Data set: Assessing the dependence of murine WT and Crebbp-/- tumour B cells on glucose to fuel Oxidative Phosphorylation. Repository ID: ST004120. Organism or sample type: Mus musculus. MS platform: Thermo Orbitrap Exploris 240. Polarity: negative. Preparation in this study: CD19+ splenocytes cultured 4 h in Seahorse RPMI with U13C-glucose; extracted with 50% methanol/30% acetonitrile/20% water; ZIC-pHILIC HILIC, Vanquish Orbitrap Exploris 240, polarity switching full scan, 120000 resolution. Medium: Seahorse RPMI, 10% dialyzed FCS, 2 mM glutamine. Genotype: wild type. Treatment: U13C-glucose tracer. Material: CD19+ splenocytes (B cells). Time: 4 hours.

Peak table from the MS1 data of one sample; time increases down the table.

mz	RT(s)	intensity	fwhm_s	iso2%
106.041	7	2.4e5	4	-
74.025	12	8.8e4	14	-
149.108	14	5.5e5	6	-
106.041	22	2.1e5	4	-
165.058	24	1.1e5	13	-
106.041	30	2.5e5	5	-
74.025	30	8.5e4	13	-
166.058	30	5.4e4	43	-
82.041	30	3.7e4	56	-
165.058	36	9.7e4	6	-
79.957	36	8.0e4	10	-
328.016	36	3.5e4	14	-
194.906	37	1.8e5	16	-
116.929	38	2.5e5	19	-
166.050	41	5.3e4	23	-
74.025	49	8.5e4	4	-
79.957	55	8.0e4	9	-
166.059	57	5.0e4	32	-
107.036	58	3.9e4	6	-
115.007	58	3.4e4	57	-
106.041	59	1.8e5	5	-
206.047	60	5.9e5	53	-
79.957	65	8.4e4	10	-
165.058	66	1.3e5	9	-
76.988	66	5.7e4	5	-
98.395	69	9.0e4	3	-
795.519	70	3.6e5	13	-
817.503	70	2.5e5	14	-
821.534	70	2.1e5	16	-
592.364	70	6.1e4	6	-
869.532	70	3.4e4	6	-
771.519	71	5.4e5	14	-
793.503	71	3.5e5	13	-
769.503	71	3.5e5	14	-
819.520	71	2.7e5	14	-
832.513	71	1.7e5	7	-
745.502	71	1.7e5	16	-
753.539	71	1.4e5	10	-
841.503	71	9.8e4	9	-
848.546	71	6.6e4	4	-
846.537	71	6.0e4	7	-
856.510	71	5.9e4	5	-
418.777	71	5.6e4	5	-
844.522	71	4.7e4	4	-
799.551	71	4.7e4	4	-
791.487	71	3.8e4	5	-
815.486	71	3.6e4	5	-
806.498	72	6.0e5	10	-
838.563	72	4.6e5	11	15
782.498	72	3.1e5	9	-
861.552	72	2.9e5	10	21
98.395	72	2.2e5	7	-
869.555	72	2.2e5	6	-
92.726	72	1.4e5	7	-
881.519	72	1.1e5	8	-
98.507	72	9.9e4	8	-
87.393	72	8.2e4	6	-
90.059	72	8.0e4	8	-
92.838	72	7.1e4	6	-
90.171	72	3.7e4	4	-
758.498	73	3.1e5	9	-
416.761	73	2.5e5	7	-
587.385	73	2.4e5	12	-
833.518	73	2.1e5	13	-
784.514	73	2.0e5	8	-
404.761	73	1.8e5	9	-
392.761	73	1.6e5	7	-
95.280	73	3.9e4	4	-
860.528	74	4.5e5	10	-
768.546	74	3.7e5	20	-
465.304	74	2.9e5	11	-
760.513	74	2.8e5	12	-
365.342	74	5.1e4	6	-
83.058	74	4.9e4	6	-
871.534	74	4.7e4	6	-
587.887	75	2.9e5	8	-
106.041	75	1.9e5	5	-
395.244	75	1.5e5	13	-
809.516	75	1.4e5	12	-
82.946	75	1.1e5	16	-
894.585	75	1.1e5	11	-
788.523	76	3.8e5	14	-
740.524	76	3.2e5	16	-
681.297	76	2.9e5	10	-
653.301	76	1.9e5	13	-
794.572	76	1.1e5	5	-
732.482	76	9.5e4	7	-
798.540	76	8.9e4	8	-
655.422	76	6.9e5	14	14
772.528	76	5.2e5	17	-
866.555	76	4.9e5	16	-
250.145	76	4.4e5	11	-
473.283	76	3.6e5	15	-
309.174	76	2.2e5	6	-
698.513	76	1.9e5	14	-
303.233	76	1.8e5	9	-
823.550	76	1.6e5	12	-
776.560	76	1.6e5	20	-
71.067	76	1.5e5	4	-
367.358	76	1.4e5	19	-
